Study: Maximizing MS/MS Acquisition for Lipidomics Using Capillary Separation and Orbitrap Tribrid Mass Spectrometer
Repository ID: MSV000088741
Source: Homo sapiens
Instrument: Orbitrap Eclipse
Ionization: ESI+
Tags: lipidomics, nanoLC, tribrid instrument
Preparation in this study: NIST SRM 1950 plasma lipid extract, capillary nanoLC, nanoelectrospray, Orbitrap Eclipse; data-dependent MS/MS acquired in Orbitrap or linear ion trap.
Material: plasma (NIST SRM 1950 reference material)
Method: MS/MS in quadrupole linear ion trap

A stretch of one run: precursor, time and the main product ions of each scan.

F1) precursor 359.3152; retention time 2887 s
> 50 %	98.979
10–50 %	54.947; 56.935; 100.021; 270.024
≤ 10 %	81.053; 85.119; 95.086; 177.224; 226.108; 268.925; 341.186

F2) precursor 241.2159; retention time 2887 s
> 50 %	57.041; 69.010; 83.040; 102.121
10–50 %	54.895; 66.967; 71.069; 80.992; 85.093; 93.064; 95.125; 97.125; 105.023; 106.976; 111.050; 112.846; 114.084; 121.013; 123.155; 125.129; 135.037; 155.105; 155.950; 157.008; 171.120; 173.028; 181.227; 185.092; 195.197; 198.993; 205.069; 213.045; 223.007; 225.083
≤ 10 %	158.967; 165.078

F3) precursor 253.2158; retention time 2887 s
> 50 %	56.971; 98.941; 140.957; 197.082; 228.889
10–50 %	55.014; 66.999; 68.920; 71.045; 81.014; 83.011; 85.023; 95.067; 97.069; 106.907; 109.075; 123.045; 133.105; 137.027; 147.040; 151.101; 161.075; 169.052; 179.177; 192.925; 207.100; 210.976; 217.206; 225.199; 235.062
≤ 10 %	59.016; 89.027; 104.961; 119.032; 135.170; 182.975

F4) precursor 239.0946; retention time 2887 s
> 50 %	222.121
10–50 %	44.900; 55.013; 56.972; 58.078; 58.991; 68.925; 71.011; 72.982; 83.007; 88.968; 91.003; 96.037; 96.989; 103.015; 104.990; 106.047; 109.100; 110.094; 111.146; 122.946; 128.087; 134.028; 138.094; 141.949; 149.122; 155.958; 164.072; 165.166; 165.966; 184.013; 194.141; 195.159; 197.791; 223.101; 226.096

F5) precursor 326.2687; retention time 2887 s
> 50 %	242.017
10–50 %	59.042; 88.034
≤ 10 %	56.961; 71.024; 85.107; 95.037; 117.019; 121.133; 183.023; 284.082

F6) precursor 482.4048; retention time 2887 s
> 50 %	89.033; 133.077; 283.052
10–50 %	56.947; 69.057; 70.989; 81.013; 85.010; 97.109; 104.024; 142.087; 150.883; 177.111; 184.224; 184.970; 186.800; 228.090; 229.764; 329.135; 354.909; 368.451; 370.448; 370.889; 371.322; 399.055; 401.214
≤ 10 %	199.008; 225.152; 226.894; 298.784; 299.287; 341.354; 357.367; 422.204; 438.208; 440.737

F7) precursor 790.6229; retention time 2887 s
> 50 %	184.036
10–50 %	184.957; 186.053
≤ 10 %	86.043; 142.146; 649.460; 772.995; 785.671

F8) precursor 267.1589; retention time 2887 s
> 50 %	56.996
10–50 %	68.996; 70.958; 81.066; 83.089; 95.096; 97.127; 98.963; 100.949; 107.027; 109.039; 111.081; 119.087; 123.122; 149.149; 151.074; 168.967; 193.129; 207.220; 248.980
≤ 10 %	54.970; 67.031; 72.947; 84.903; 127.056; 132.944; 155.002; 162.915; 165.106; 166.942; 175.057; 181.007; 194.139; 209.155; 211.212; 231.025

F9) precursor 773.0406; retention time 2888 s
> 50 %	70.967; 83.057; 97.056; 183.986; 221.032; 225.013; 239.153; 370.158; 381.656; 507.938; 602.947; 712.857
10–50 %	69.064; 109.140; 123.149; 125.127; 149.993; 222.110; 225.992; 238.802; 295.985; 299.012; 299.938; 368.999; 424.012; 438.790; 454.871; 465.962; 506.929; 511.706; 533.705; 539.959; 576.136; 589.085; 713.179; 755.820

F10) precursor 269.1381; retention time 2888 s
> 50 %	98.997
10–50 %	54.963; 56.904; 71.025; 80.965; 100.019; 158.063; 168.013
≤ 10 %	45.933; 57.984; 68.978; 85.051; 86.938; 95.023; 103.142; 109.098; 135.870; 139.098; 143.055; 153.953; 171.973; 186.096; 188.140; 210.003; 214.161; 233.946; 234.250; 242.188

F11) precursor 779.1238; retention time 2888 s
> 50 %	88.074; 102.093; 513.920; 549.970
10–50 %	88.971; 359.922; 372.921; 386.701; 398.743; 402.809; 428.809; 430.108; 465.762; 470.863; 498.356; 507.963; 511.847; 512.737; 516.990; 517.791; 518.347; 529.945; 539.943; 540.674; 545.789; 546.219; 554.708; 555.026; 555.748; 566.939; 581.907; 596.590; 597.105; 609.030; 719.011; 719.640

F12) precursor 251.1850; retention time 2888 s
> 50 %	58.942; 59.978; 102.106; 234.244; 235.147
10–50 %	56.960; 99.000; 100.987; 120.994; 139.948; 148.893; 149.937; 163.028; 168.143; 192.137; 195.980; 206.059; 207.869; 209.938; 224.130
≤ 10 %	85.061; 88.123; 92.938; 109.041; 122.057; 125.120; 134.977; 136.017; 146.984; 169.171; 176.963; 178.963; 194.220; 197.997; 207.217; 234.836

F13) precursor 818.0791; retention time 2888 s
> 50 %	184.008; 552.933
10–50 %	84.966; 95.028; 97.059; 124.986; 185.145; 355.084; 355.707; 356.936; 358.894; 371.093; 384.704; 400.486; 402.473; 403.486; 414.989; 439.789; 441.958; 460.939; 498.750; 500.011; 510.793; 523.996; 525.783; 526.274; 536.077; 553.528; 585.161; 621.994; 635.416; 643.556; 751.872; 758.206; 799.825; 800.240

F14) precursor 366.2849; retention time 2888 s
> 50 %	58.912; 101.044
10–50 %	54.945; 68.878; 70.991; 74.032; 83.025; 84.007; 94.888; 97.124; 99.040; 99.996; 102.090; 109.063; 123.102; 125.074; 141.895; 145.080; 150.998; 157.076; 171.124; 196.102; 202.155; 220.898; 234.943; 243.089; 247.095; 249.918; 284.134; 287.759; 305.894; 330.954; 348.396; 349.415; 351.217
≤ 10 %	88.977

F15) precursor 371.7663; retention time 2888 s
> 50 %	357.745
10–50 %	286.022
≤ 10 %	73.011; 91.003; 355.883

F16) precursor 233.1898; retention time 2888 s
> 50 %	56.942
10–50 %	54.964; 59.036; 68.950; 78.989; 81.016; 82.968; 92.986; 95.053; 100.098; 101.131; 105.065; 107.073; 109.020; 119.157; 121.083; 131.041; 133.131; 147.151; 149.029; 159.026; 161.116; 171.145; 173.047; 175.033; 177.128; 178.104; 187.035; 191.197; 205.116; 214.934; 217.170
≤ 10 %	134.977; 157.110; 162.980; 189.076

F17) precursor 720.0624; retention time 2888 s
> 50 %	88.067
10–50 %	386.763; 426.843; 430.716; 445.793; 473.004; 481.856; 484.919; 513.772; 514.698; 519.772; 523.886; 525.794; 538.860; 567.985; 619.158; 659.810; 700.350
≤ 10 %	184.062; 232.839; 358.721; 374.457; 389.135; 404.033; 427.728; 430.215; 442.833; 486.842; 495.583; 497.292; 518.754; 568.496; 645.835; 680.929; 687.851; 703.318

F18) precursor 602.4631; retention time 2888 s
> 50 %	102.116
10–50 %	68.939; 80.991; 83.023; 94.968; 97.035; 109.128; 110.890; 149.153; 356.651; 357.014; 384.826; 413.020; 427.897; 454.790; 468.797; 496.967; 511.746
≤ 10 %	79.002; 105.121; 124.896; 151.049; 153.113; 264.232; 286.081; 293.053; 385.343; 426.737; 427.505; 441.962; 455.158; 469.530; 470.007; 470.770; 512.075; 584.285

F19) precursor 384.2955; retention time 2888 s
> 50 %	58.940; 102.107
10–50 %	56.969; 71.036; 81.047; 88.097; 95.043; 96.996; 109.054; 117.144; 153.047; 193.107; 197.116; 214.133; 282.070; 284.753; 311.032; 321.310; 323.968; 327.102; 338.333; 356.912; 366.264; 367.141
≤ 10 %	68.900; 83.067; 85.024; 107.132; 151.103; 196.154; 212.808; 235.282; 309.094; 328.152; 349.161; 358.869

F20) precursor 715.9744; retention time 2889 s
> 50 %	428.791; 512.857; 523.821; 608.080
10–50 %	88.118; 184.149; 358.964; 384.765; 386.696; 399.876; 400.721; 401.703; 402.766; 426.655; 442.719; 443.837; 456.722; 470.478; 471.017; 479.970; 484.950; 485.845; 495.909; 497.738; 498.852; 516.731; 517.809; 521.789; 524.887; 537.865; 544.920; 552.974; 565.802; 566.196; 580.982; 593.937

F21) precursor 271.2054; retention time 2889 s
> 50 %	142.052
10–50 %	54.917; 57.073; 69.007; 71.000; 81.055; 83.003; 84.941; 88.112; 99.035; 130.111; 243.005; 253.217
≤ 10 %	67.042; 95.118; 97.027; 100.976; 103.053; 105.117; 109.069; 111.089; 136.989; 145.095; 147.000; 155.090; 161.127; 165.023; 171.008; 175.162; 187.018; 188.900; 211.002; 215.152; 224.842; 228.884; 229.243

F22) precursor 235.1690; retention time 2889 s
> 50 %	56.949; 58.931; 95.098; 181.046
10–50 %	44.943; 54.925; 67.047; 69.010; 81.071; 83.086; 91.032; 93.078; 97.087; 105.010; 107.022; 109.092; 111.077; 121.131; 123.129; 135.079; 143.015; 144.932; 146.945; 149.158; 152.954; 160.997; 162.952; 164.941; 176.931; 191.117; 193.064; 195.065; 201.138; 209.099; 219.178; 220.024

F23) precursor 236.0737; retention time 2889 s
> 50 %	56.973; 95.007; 140.917; 180.052; 219.030
10–50 %	55.970; 57.931; 58.918; 73.970; 76.948; 102.078; 104.972; 107.119; 133.065; 151.938; 158.979; 179.102; 218.073
≤ 10 %	84.070; 87.057; 89.115; 104.144; 119.054; 135.114; 136.063; 143.000; 150.106; 156.976; 161.932; 163.066; 176.030; 182.991; 193.953; 202.972; 207.973; 221.101

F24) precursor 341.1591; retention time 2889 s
> 50 %	99.089
10–50 %	54.925; 72.962; 91.100
≤ 10 %	325.028

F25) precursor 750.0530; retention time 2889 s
> 50 %	88.111
≤ 10 %	408.115; 538.976; 630.268

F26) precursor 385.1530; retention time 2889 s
> 50 %	226.993; 245.945
10–50 %	72.962; 73.949; 99.126; 149.002; 150.883; 161.949; 166.838; 173.975; 215.749; 217.944; 219.081; 219.938; 221.145; 223.154; 224.901; 225.219; 226.094; 238.902; 239.239; 239.798; 240.893; 241.217; 245.026; 262.858; 263.849; 281.187; 297.114; 297.989; 299.048; 300.822; 301.200; 358.707
≤ 10 %	101.025; 162.843

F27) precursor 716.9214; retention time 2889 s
> 50 %	385.758; 427.728; 469.840; 511.998; 543.922
10–50 %	356.806; 357.677; 383.791; 384.851; 399.778; 400.763; 401.810; 426.758; 441.769; 442.919; 468.778; 484.838; 494.911; 510.852; 515.616; 515.941; 522.817; 564.871; 565.897; 580.006; 592.826; 606.971
≤ 10 %	398.664; 470.416; 473.822; 480.679; 483.739; 484.040; 509.851; 516.742; 578.786

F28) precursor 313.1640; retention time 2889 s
> 50 %	91.065
10–50 %	99.049; 148.995

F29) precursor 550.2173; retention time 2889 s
> 50 %	385.036; 426.786; 468.920
10–50 %	357.043; 383.751; 510.892
≤ 10 %	221.084; 223.146; 224.004; 226.047; 226.998; 228.050; 239.232; 239.880; 241.180; 242.039; 302.051; 356.020; 398.915

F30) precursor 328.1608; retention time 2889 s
> 50 %	220.988; 239.040
10–50 %	98.957; 102.133; 225.031
≤ 10 %	57.037; 66.955; 73.096; 88.039; 153.037; 154.093; 226.837; 228.862; 233.982; 238.049; 242.945; 243.817; 244.204; 268.080; 281.983; 285.922; 292.838

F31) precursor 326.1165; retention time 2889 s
> 50 %	242.023
10–50 %	58.975; 183.017
≤ 10 %	56.909; 71.060; 88.095; 88.926; 175.023; 224.003; 284.114

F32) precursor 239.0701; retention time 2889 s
> 50 %	44.910; 56.996; 72.974; 90.986; 221.117
10–50 %	54.902; 58.996; 67.053; 69.019; 81.075; 89.058; 95.128; 105.014; 109.150; 119.056; 123.095; 133.013; 137.056; 165.127; 178.897; 183.085
≤ 10 %	42.946; 85.007; 97.033; 111.025; 121.099; 127.077; 145.955; 149.149; 154.970; 161.163; 162.963; 169.031; 175.114; 197.157; 211.022

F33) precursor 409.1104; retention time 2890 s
> 50 %	228.970
10–50 %	97.024; 270.904; 289.061; 353.211; 367.157; 381.041
≤ 10 %	68.930; 71.034; 107.110; 108.994; 123.060; 133.172; 137.126; 146.970; 154.121; 167.045; 168.083; 179.105; 183.044; 187.058; 194.821; 197.009; 218.080; 240.795; 315.225; 333.070; 335.007; 340.835; 348.989; 349.334; 352.821; 354.770; 355.377; 380.238; 382.921

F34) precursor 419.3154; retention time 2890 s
> 50 %	56.976; 71.011; 171.112; 172.203
10–50 %	85.049; 88.035; 148.880; 149.912; 150.888
≤ 10 %	74.014; 83.067; 89.083; 95.116; 112.999; 121.120; 133.046; 137.119; 172.960; 175.037; 212.080; 239.021; 240.960; 253.191; 254.871; 263.127; 269.906; 279.223; 292.121; 306.252; 329.132; 332.729; 333.152; 356.909; 358.161; 361.092; 375.344

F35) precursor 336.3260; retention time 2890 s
> 50 %	57.015; 69.013; 81.079; 88.081; 89.042; 95.050; 102.042
10–50 %	54.953; 71.032; 83.114; 96.969; 99.034; 105.118; 107.004; 109.058; 121.099; 123.117; 132.932; 137.137; 149.927; 151.072; 161.006; 163.061; 177.158; 190.981; 204.241; 205.217; 209.071; 248.274; 255.293; 258.956; 290.195; 293.862; 294.260; 318.230; 319.170

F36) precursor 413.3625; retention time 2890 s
> 50 %	102.129
10–50 %	56.995; 85.047; 95.025; 101.116; 111.024; 355.887; 357.767; 385.389
≤ 10 %	55.008; 68.979; 71.089; 74.024; 83.006; 97.120; 115.028; 119.147; 123.087; 155.031; 188.878; 198.085; 203.126; 266.970; 277.239; 301.023; 311.229; 355.371; 356.235; 371.775; 386.044

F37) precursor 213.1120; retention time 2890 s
> 50 %	55.067; 56.891; 69.014; 98.992
10–50 %	70.967; 72.966; 80.950; 82.990; 85.038; 88.034; 93.110; 95.116; 97.103; 107.075; 125.110; 126.076; 135.058; 139.044; 141.046; 142.956; 148.974; 153.125; 156.987; 167.090; 171.048; 185.008; 195.128
≤ 10 %	66.988; 79.052; 91.018; 96.073; 110.913; 120.940; 127.094; 131.093; 144.909

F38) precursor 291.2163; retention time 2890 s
> 50 %	120.950; 197.133
10–50 %	59.023; 68.971; 89.059; 95.094; 97.098; 105.058; 109.000; 111.107; 123.167; 137.048; 149.023; 200.941; 245.162; 254.979; 272.910; 273.281
≤ 10 %	100.936; 102.045; 107.025; 122.852; 125.022; 134.976; 144.980; 146.995; 151.112; 160.808; 174.882; 187.879; 189.020; 193.213; 207.236; 231.100; 235.017; 273.961

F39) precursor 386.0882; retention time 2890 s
> 50 %	357.711
10–50 %	72.944; 74.026; 148.991; 221.007; 222.051; 225.105; 226.018; 240.109; 300.013
≤ 10 %	91.072; 91.994; 98.969; 150.040; 166.952; 219.053; 227.162; 227.828; 238.866; 239.176; 245.027; 295.944; 314.107; 327.160

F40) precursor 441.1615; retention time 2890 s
> 50 %	88.036; 99.043
10–50 %	59.022; 60.055; 100.081; 102.960; 353.035; 357.868; 371.252; 371.682; 372.083; 399.893
≤ 10 %	56.950; 117.070; 198.887; 298.088; 351.848; 356.700; 358.177; 390.653; 396.239; 403.701
